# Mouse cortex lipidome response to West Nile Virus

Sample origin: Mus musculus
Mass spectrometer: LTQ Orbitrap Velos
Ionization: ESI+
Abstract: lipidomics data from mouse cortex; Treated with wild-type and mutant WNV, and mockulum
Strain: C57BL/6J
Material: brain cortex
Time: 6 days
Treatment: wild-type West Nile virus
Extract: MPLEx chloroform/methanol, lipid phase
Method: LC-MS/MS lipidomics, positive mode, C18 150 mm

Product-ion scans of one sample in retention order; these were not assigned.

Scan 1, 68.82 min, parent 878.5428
604.7095/100
860.8989/44
860.0361/32
275.0488/13
625.5068/13
595.6583/12
178.1051/11
481.4008/10
523.4386/10
629.9891/10
637.7914/9
542.3518/9
573.6860/9
755.7212/8

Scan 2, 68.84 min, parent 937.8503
919.8993/100
909.2831/66
910.7507/31
656.3907/24
881.2219/21
901.1351/16
882.0758/14
767.4651/14
457.3941/13
685.3940/12
805.6476/12
879.9786/12
652.6814/11
899.2164/11

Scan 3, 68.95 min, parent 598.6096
580.6530/100
581.5672/88
480.7070/46
313.2998/46
255.1540/45
571.7604/41
312.2962/39
411.1776/36
402.0941/35
154.0211/33
149.1060/32
340.8490/27
516.6281/26
578.5272/22

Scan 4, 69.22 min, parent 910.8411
892.9874/100
650.7614/29
893.9448/22
894.6877/20
627.3745/18
868.3701/18
884.9181/16
504.1882/15
869.4396/14
658.5123/14
826.2971/13
513.2034/13
511.3324/13
874.9061/13

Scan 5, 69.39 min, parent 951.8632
646.5822/100
622.5318/99
647.5436/98
623.4827/81
694.5161/75
695.5880/52
621.5198/46
645.5477/46
648.4659/35
693.6592/33
934.0294/14
624.6207/14
673.5239/11
672.6475/10

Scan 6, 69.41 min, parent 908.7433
889.9961/100
283.1595/84
890.9238/68
848.5474/64
793.3726/64
619.5874/59
825.2010/50
652.3345/49
603.7496/48
626.4213/41
872.1917/39
873.9216/38
814.8937/38
780.8737/36

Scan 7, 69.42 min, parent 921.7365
905.7433/100
576.6698/79
577.6786/51
575.6970/43
639.5935/37
904.8433/34
602.5137/34
888.0812/30
906.9108/26
649.6768/25
598.5726/23
470.5636/20
818.0728/18
599.6216/17

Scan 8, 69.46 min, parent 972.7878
955.8429/100
626.5321/90
627.5602/74
651.6250/47
650.5602/42
625.5156/36
649.5453/24
954.7883/22
953.8741/22
340.3709/18
339.2569/16

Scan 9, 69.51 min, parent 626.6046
626.5953/100
340.3588/42
339.2664/32
269.2679/9
561.4354/8
590.8577/6
596.5339/6
585.0038/5
220.0534/5
416.2794/5
341.3898/5
514.6022/4
540.9505/4
582.5430/4

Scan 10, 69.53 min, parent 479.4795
425.4229/100
405.3669/17
426.5110/7
407.3984/5
387.4584/4

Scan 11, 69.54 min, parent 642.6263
625.5794/100
626.6502/80
624.6155/64
559.6392/23
481.4343/12
582.3372/10
385.0173/10
600.5454/10
514.5181/9
451.3073/9
572.7937/9
560.6221/8
397.4232/8
170.0678/7

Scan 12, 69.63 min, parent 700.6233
683.5474/100

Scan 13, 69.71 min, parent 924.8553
621.5143/100
669.5828/50
597.5498/18
645.5024/18

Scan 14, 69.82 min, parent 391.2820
279.0816/100
148.9428/92
261.2053/29
113.1106/24
167.0153/20
373.3227/12

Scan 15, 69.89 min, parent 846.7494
846.7445/100
829.8484/24
549.4404/17
594.3098/13
547.4749/10
593.2716/6
601.6596/6
575.5426/5
573.3749/5
634.5098/5
592.1515/5
591.4199/4
648.5086/4
811.7539/4

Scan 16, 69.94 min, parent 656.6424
453.4683/100
452.4139/87
639.7299/44
638.8412/40
467.5509/35
439.4960/27
481.5831/27
466.5065/24
243.2194/24
451.4361/24
241.1531/23
372.3050/20
242.2249/18
342.3307/16

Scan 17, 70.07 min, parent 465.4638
411.4041/100
393.3299/70
375.3994/27
447.4903/6
373.4457/6
412.3409/6

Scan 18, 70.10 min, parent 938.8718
879.3781/100
920.7347/91
631.4368/71
921.9592/51
682.3721/47
881.1210/42
655.9078/41
635.6613/36
681.5453/34
651.7498/30
896.0149/29
906.8014/23
709.5464/22
472.1665/21

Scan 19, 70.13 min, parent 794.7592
264.2677/100
184.0726/34
252.2673/11
265.2714/9
521.4559/9
282.2779/8
551.4972/7
664.2370/5
95.0859/5
551.8793/5
739.8105/5
621.8502/4
521.2598/4
622.5260/4

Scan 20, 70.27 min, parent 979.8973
650.5371/100
694.5339/83
649.5046/55
674.5804/49
651.4995/42
693.4885/27
695.5790/23
675.5466/17
647.4958/15
673.5641/15
696.5951/12
961.9734/8
676.5338/8
652.4956/6

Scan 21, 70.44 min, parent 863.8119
845.8214/100
533.7731/88
611.3188/79
855.0077/76
600.3884/70
303.3632/63
581.4791/57
595.6336/45
201.1786/40
451.3717/36
445.7883/34
412.7740/33
466.0760/32
430.1168/31

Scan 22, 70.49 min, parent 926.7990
909.8196/100
599.5165/22
645.4989/15
671.5762/14
653.5436/12
627.5933/12
577.5455/11
652.5830/10
908.9744/10
576.4933/10
578.5627/9
629.6010/8
579.6155/8
605.6201/6

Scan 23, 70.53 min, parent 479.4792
425.4560/100
405.3826/18
426.5226/11
407.4553/6
461.4731/5

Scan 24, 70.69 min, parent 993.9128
975.9429/100
976.8933/39
906.1816/34
974.8611/26
689.4746/24
665.5765/23
949.0677/20
934.0128/17
621.9046/17
828.2782/15
932.2963/15
893.2025/14
691.8765/14
451.4169/14

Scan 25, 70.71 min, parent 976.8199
959.8214/100
976.8252/38
630.5298/33
677.5725/22
631.6012/21
629.4757/21
627.6698/16
958.8654/14
653.6407/10
675.5304/10
651.5928/7
313.2470/7
679.7489/6
654.6057/6

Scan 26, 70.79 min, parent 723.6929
706.6479/100
625.5049/99
705.7977/97
681.5629/53
364.2277/34
599.5287/32
663.6312/25
626.5936/23
705.0935/21
465.4750/15
678.5104/14
580.6846/14
687.5364/14
397.4798/13

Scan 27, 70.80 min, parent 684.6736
429.0636/100
453.5114/47
424.4880/38
425.4136/35
298.2355/33
667.5907/28
270.2750/25
666.6164/24
269.2445/21
467.4376/20
354.9527/20
430.0316/19
297.2914/19
439.4610/18

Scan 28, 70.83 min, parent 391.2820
279.0807/100
373.4261/65
135.0357/25
374.7187/23
294.3165/22
334.2202/21
333.4128/15
347.1277/14
272.0165/12
111.1208/9
228.9353/7
174.9185/6

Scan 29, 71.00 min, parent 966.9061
710.4645/100
686.4521/44
948.3684/39
709.5598/35
906.6458/32
949.1838/28
415.2446/26
683.3868/24
907.7814/22
684.5837/21
950.1343/19
416.2567/16
682.6809/15
685.3887/15

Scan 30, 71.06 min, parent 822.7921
822.7834/100
551.7334/13
805.9056/10
804.5891/7
642.8268/7
549.6146/6
762.1478/5
579.6792/5
776.6307/4
716.8408/4
800.0311/3
560.2938/3
754.6106/3
339.2824/3

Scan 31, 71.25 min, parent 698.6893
452.4711/100
453.4865/99
284.1973/74
424.4385/66
425.4587/64
312.2519/54
283.2732/37
311.2459/32
481.4947/31
681.6946/31
285.3074/27
480.5105/25
680.6395/24
439.5185/23

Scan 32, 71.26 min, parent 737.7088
184.0727/100
185.0766/34
186.0771/29
287.3308/7
267.0446/6
583.7642/6
116.9684/6
546.1166/6
668.4116/6
197.2198/5
378.7509/5
131.9198/5
100.8882/5
105.0005/5

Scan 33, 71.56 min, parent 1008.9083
479.5076/100
567.4492/89
595.6534/71
833.7902/60
451.4091/58
735.8103/54
889.9874/50
465.4260/50
623.6323/49
861.9854/49
990.3425/48
991.9535/45
777.8483/45
791.7737/45

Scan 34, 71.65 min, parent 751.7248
392.3387/100
734.6097/78
364.2343/76
733.5862/62
391.3198/61
390.3105/58
361.3058/38
610.4525/36
389.3518/25
693.7002/22
709.6129/16
735.6350/15
692.8275/14
611.5389/13

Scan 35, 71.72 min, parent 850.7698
577.5345/100
551.5955/50
549.6262/18
722.4583/15
629.3654/12
766.5658/11
818.9398/11
753.7793/11
432.3608/11
833.3218/11
815.8567/9
718.5198/9
579.5811/8
576.7252/8

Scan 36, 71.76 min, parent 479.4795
425.4041/100
405.3633/18
407.4934/5
387.3589/5

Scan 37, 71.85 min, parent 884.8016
884.8098/100
405.3341/1
620.6350/1
264.2661/1
487.4100/1
460.3784/1
406.3392/1

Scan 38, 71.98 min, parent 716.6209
452.4808/100
282.2784/24
265.2519/10
247.2409/9
97.1009/5
264.2678/4
95.0853/4
451.5051/4

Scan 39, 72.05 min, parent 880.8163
579.6166/100
581.5770/82
578.6595/81
580.5868/78
607.5831/73
606.6157/61
863.8380/27
577.6614/23
605.6353/16
552.5879/13
553.5939/12
551.6157/5

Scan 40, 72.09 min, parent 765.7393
765.7478/100
756.6583/23
747.7695/18
264.1833/18
585.6509/16
604.6587/12
699.5945/11
586.7409/11
397.1632/10
748.4845/9
668.1633/9
413.6799/8
213.7923/7
751.2405/6

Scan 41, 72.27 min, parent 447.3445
289.0748/100
141.0367/62
307.1133/29
85.1091/10
429.2456/6
149.0047/6

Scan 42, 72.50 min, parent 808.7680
808.7563/100
439.1967/80
183.9978/57
749.5201/38
440.2396/37
790.7529/22
646.7282/16
628.7173/14
710.6082/8
784.8905/6
667.7861/5
625.6565/5
487.2725/5
616.5646/5

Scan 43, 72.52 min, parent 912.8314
912.8400/100
648.6563/2
433.3690/1
195.8400/1
436.9138/1
867.3348/1
664.6427/1
460.3029/1
118.8843/1
805.3236/1
93.0378/1
269.9849/1

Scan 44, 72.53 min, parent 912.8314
894.9407/100
895.8407/60

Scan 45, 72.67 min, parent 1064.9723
1046.8911/100
1020.8158/23
1033.3503/16
509.7305/12
1037.1323/12
953.0575/12
805.8676/11
930.1947/10
866.8060/9
391.4452/9
449.9981/9
954.2317/9
1018.9592/8
1034.9135/8

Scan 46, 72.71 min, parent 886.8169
602.5554/100
601.5653/78
630.5863/28
629.6039/22
580.5868/10
603.5294/9
579.6846/8
631.6850/4

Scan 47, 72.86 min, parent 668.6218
650.7466/100
370.3188/68
371.3829/56
369.3732/30
283.3344/18
295.3473/15
311.3439/15
651.7647/14
412.1628/10
622.9661/9
523.3560/8
608.5455/8
580.5856/8
610.4110/7

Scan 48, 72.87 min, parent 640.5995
622.7537/100
623.5564/61
605.3360/25
223.0775/24
577.8148/20
598.7520/20
624.4356/19
268.1162/18
225.0414/16
501.7012/15
608.5538/15
479.5350/15
446.2588/14
372.3337/13

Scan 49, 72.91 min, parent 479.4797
425.4279/100
479.4772/24
405.4176/15
426.4413/7

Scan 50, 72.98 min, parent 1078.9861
1061.0730/100
1022.3240/21
1035.1560/20
1062.0424/18
1060.0284/18
943.9037/17
1049.1147/17
1070.8987/15
1051.2030/14
946.0001/12
1072.8994/10
395.7713/8
609.7161/7
1002.1257/7

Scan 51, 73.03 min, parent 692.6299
675.8116/100
505.3340/34
618.8759/28
219.1282/27
451.4776/26
665.3789/24
674.8364/22
635.5206/21
477.4645/17
638.4296/17
437.2508/16
676.8285/11
436.0218/6
673.1721/5

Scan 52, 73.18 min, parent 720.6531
184.0729/100
579.5286/10

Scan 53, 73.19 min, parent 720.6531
661.6443/100
702.2268/71
539.1035/60
352.4338/54
576.1985/44
537.4309/44
632.5007/43
690.7139/42
703.7036/39
617.1882/39
477.5179/38
286.0672/35
436.4271/34
512.5604/33

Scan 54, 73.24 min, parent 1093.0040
1075.1268/100
1074.4728/22
1076.3589/22
954.2863/14
837.6565/11
530.5020/9
836.7469/9
707.4608/8
1035.3788/7
1034.7437/7
390.7585/6
313.3285/6
574.7874/6
965.0413/6

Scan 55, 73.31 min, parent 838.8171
184.0727/100
773.5242/9
267.1731/5
820.8961/5
288.8957/5
633.5881/5
666.7419/5
190.1257/4
98.9691/4
168.1570/4
616.1794/4
286.9171/4

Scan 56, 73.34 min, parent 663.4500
495.2644/100
439.2024/47
551.3272/13
383.1393/10

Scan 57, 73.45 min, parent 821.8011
821.8103/100
803.8075/14
439.3247/11
785.5629/8
675.5168/7
652.7524/6
480.2588/6
653.6189/6
481.3336/6
554.1399/6
761.9374/6
600.3752/5
789.9583/5
588.9090/4

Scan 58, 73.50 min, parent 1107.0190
1089.2133/100
805.6914/13
1066.0182/12
1087.2097/12
1049.0494/11
1047.1831/10
1064.9625/9
1075.1146/9
966.1036/9
822.7832/8
753.4617/7
1090.2826/7
1067.3721/7
841.7042/7

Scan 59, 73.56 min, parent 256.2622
239.0938/100
256.2589/69
238.2092/50
196.1160/35
214.2075/22
196.8803/15
160.1143/12
198.0901/11
210.0687/10
221.0804/9
195.1652/7
146.1639/7
100.0713/7
180.0176/6

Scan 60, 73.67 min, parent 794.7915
452.5412/100
480.5701/76
410.4157/66
381.4003/59
423.4947/55
424.4923/52
451.4447/48
382.3762/47
479.5776/47
409.4103/47
354.3636/36
353.2985/36
438.5209/32
777.7145/25

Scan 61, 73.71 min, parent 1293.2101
1234.2849/100
1276.3236/94
1250.1316/46
1246.4879/41
1231.3903/40
1223.9271/35
1125.2524/32
1257.2214/26
1122.6268/24
983.0597/24
1095.9293/22
1191.9850/21
1277.7369/21
1140.1486/20

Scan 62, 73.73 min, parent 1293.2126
1293.2242/100
1275.3005/44
1233.4227/22
1257.3033/21
1246.3750/14
1276.1855/14
1274.4193/10
1244.8915/9
1259.3702/8
1245.5826/7
1036.4886/6
1218.1639/6
1040.7152/6
787.7350/5

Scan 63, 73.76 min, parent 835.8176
184.0509/100
818.5876/48
467.2362/44
793.8026/32
775.8785/30
776.8104/29
643.5531/22
691.9656/19
774.8738/17
703.8701/17
452.2495/15
629.6205/15
652.6095/15
709.3850/15

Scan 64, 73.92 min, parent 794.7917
614.7374/100
653.5179/40
602.4370/18
785.2876/16
654.3645/13
424.9564/12
640.5468/12
374.1921/11
761.7944/10
264.1957/10
624.4491/9
776.8909/9
607.4476/8
535.1494/8

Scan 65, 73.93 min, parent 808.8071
184.0727/100
441.1887/15
185.0768/11
192.8181/6
355.0211/6
157.8976/5
791.6609/5
264.2675/5
530.8751/5
569.3707/5
109.0041/5
157.1444/5
142.1564/4
203.9050/4

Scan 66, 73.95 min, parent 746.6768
184.0728/100
605.5469/19
369.3530/5
97.1009/4

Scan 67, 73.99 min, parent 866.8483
807.3798/100
848.6674/86
683.5695/85
781.7520/58
849.5546/42
822.7616/32
585.8271/28
857.7987/22
810.7856/21
821.9862/20
773.4867/20
825.7543/20
348.4025/18
610.4082/17

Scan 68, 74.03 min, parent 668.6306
650.4771/100
534.4388/50
610.5777/45
311.3798/37
632.7077/31
399.8301/29
477.0373/29
540.0532/25
651.3992/22
478.3893/21
498.5627/21
297.0679/21
483.4598/19
490.2881/18

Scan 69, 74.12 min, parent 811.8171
184.0727/100
185.0764/11

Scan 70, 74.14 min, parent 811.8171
184.0515/100
631.6527/48
752.5370/35
649.7605/23
794.8033/16
793.8726/16
713.6149/8
508.4698/8
185.0208/8
751.4629/8
510.5204/7
628.5682/7
606.4636/6
452.7969/6

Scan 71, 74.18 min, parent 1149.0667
1130.5823/100
1132.3436/70
1090.8575/40
847.9047/34
1092.6163/30
896.5176/30
758.6490/28
1104.0997/28
729.8876/27
1107.5292/24
1108.1619/24
437.3794/22
754.0619/22
1003.2356/21

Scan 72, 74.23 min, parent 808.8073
184.0759/100
628.6517/58
749.5366/44
451.4278/30
790.5808/25
786.1799/18
646.6123/17
185.1955/17
791.5437/15
552.2889/13
498.5544/12
535.6478/11
467.3907/10
622.1539/7

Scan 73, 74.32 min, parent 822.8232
480.5148/100
508.5169/67
479.4913/66
381.4091/48
451.4662/45
507.6101/43
353.3520/41
382.3407/33
452.4509/31
494.5496/30
409.3540/30
493.4638/28
466.5057/28
354.3753/26

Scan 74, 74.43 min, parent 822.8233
479.4665/100
507.5446/98
353.3735/55
493.5424/43
465.4860/40
451.5297/34
381.4713/29
367.4162/26
521.6407/25
549.6635/24
535.6677/23
325.1486/20
437.5106/19
563.6064/19

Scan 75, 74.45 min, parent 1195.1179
1177.2740/100
1178.1887/99
1176.1675/64
1111.1553/51
841.2496/48
1152.0856/39
1135.8212/37
1036.2573/36
898.0200/36
1039.7678/34
749.8696/33
801.8085/29
1141.5066/29
1147.2915/28

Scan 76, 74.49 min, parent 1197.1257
1179.2317/100
1180.2313/64
410.4401/20
896.0083/18
1096.3280/17
1136.3383/16
613.7317/14
755.5800/12
747.8945/12
745.3363/11
620.5632/10
1160.9462/10
989.7954/10
292.3137/9

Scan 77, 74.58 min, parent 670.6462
653.3109/100
652.4270/63
296.2792/19
339.8230/16
610.2889/15
396.3907/12
483.5157/12
414.3378/12
397.3764/12
635.6215/11
614.4683/11
596.4340/10
503.5894/10
594.5609/9

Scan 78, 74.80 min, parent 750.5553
390.2679/100
609.5320/85
732.5902/80
364.3285/48
365.3081/41
361.2702/22
733.6169/17
387.3050/14
386.3507/11
484.4710/9
635.7312/8
417.9852/8
366.3307/8
610.3164/8

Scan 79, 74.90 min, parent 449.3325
431.3902/100
291.1579/33
290.3327/23
389.2682/20
143.1441/14
141.0585/12
142.1401/12
403.3648/11
432.3776/11
391.4466/9
362.1895/8
85.0982/7
351.3247/7
399.3490/7

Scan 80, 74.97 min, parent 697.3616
323.3141/100
680.2064/100
599.4882/26
340.0225/25
311.2453/18
678.9015/14
305.2636/14
637.4069/10
577.5933/9
680.8942/5
662.1948/5
663.2820/4

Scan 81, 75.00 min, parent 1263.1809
1247.2517/100
1246.3464/15
509.5618/9
1251.4498/8
1165.1196/8
604.5092/8
873.0518/8
943.6973/7
818.8362/7
517.6122/7
1204.3771/6
959.0035/6
1248.2982/6
327.3943/6

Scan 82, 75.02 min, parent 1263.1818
1215.3815/100
990.1519/94
940.0791/90
859.5426/79
367.3415/72
1221.3267/68
879.8767/62
827.1088/59
669.6420/58
1175.4994/52
603.6484/45
1164.1866/42
891.5951/41
759.5391/40

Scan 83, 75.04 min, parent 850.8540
508.4981/100
507.5172/57
535.4940/56
353.3445/49
536.6556/45
381.3053/44
578.6244/43
494.5280/38
423.4597/36
522.5936/31
521.5847/27
493.5010/26
451.4578/25
354.3904/24

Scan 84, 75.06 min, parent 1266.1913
1249.3975/100
1248.3887/84
775.6395/64
1238.6062/39
386.4479/33
1241.6095/31
1152.2263/31
1181.5614/29
1229.5281/28
1206.0033/28
873.7773/25
972.0463/25
701.7092/24
1207.4679/23

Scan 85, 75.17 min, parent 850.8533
577.6532/100
535.5477/94
551.6068/89
507.5820/82
353.3888/41
833.7135/27
792.6075/24
493.6650/22
791.2249/22
479.3674/20
832.5972/16
521.7157/14
465.4741/13
745.6573/12

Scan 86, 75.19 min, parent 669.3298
652.1893/100
295.2302/65
650.8094/24
339.9504/20
283.2732/16
660.1530/12
311.1695/10
277.2789/9
609.3370/8
652.8456/7
624.4438/6
626.4515/5
312.3097/5
610.9963/4

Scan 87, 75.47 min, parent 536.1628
299.0610/100
281.0506/85
149.0446/64
415.0354/48
344.9762/24
359.0277/13
341.0179/12
167.0550/12
223.0630/11
221.0840/11
239.0945/5
326.9665/4

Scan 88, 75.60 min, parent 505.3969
487.4385/100
488.3418/29
445.3636/15
496.7933/14
478.3831/12
489.1281/12
469.2693/12
420.2983/7
459.4992/7
401.2611/7
283.2263/7
305.1788/6
428.3776/6
395.3606/5

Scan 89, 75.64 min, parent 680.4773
662.4332/100
663.4680/47
624.3165/40
645.1962/15
622.3180/10
608.4543/8
620.2828/8
568.1698/8
606.4977/6
671.9769/5
666.8301/5
565.4634/5
317.1102/4
615.7271/4

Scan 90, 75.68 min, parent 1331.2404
1315.2549/100
1314.5640/11
1022.9781/10
790.8019/6
850.9075/6
749.7325/6
449.3759/5
1165.0262/5
1218.6001/5
543.3698/5
1270.5614/5
1233.3262/5
1269.3640/5
734.7784/5

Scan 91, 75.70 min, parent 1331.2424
1312.6643/100
1287.5889/100
1286.8164/64
1094.2445/62
1175.2483/61
1314.2013/53
1237.4109/53
834.8578/51
1298.5928/49
523.6300/46
1315.0029/42
1295.3671/41
1053.9314/41
1247.8312/38
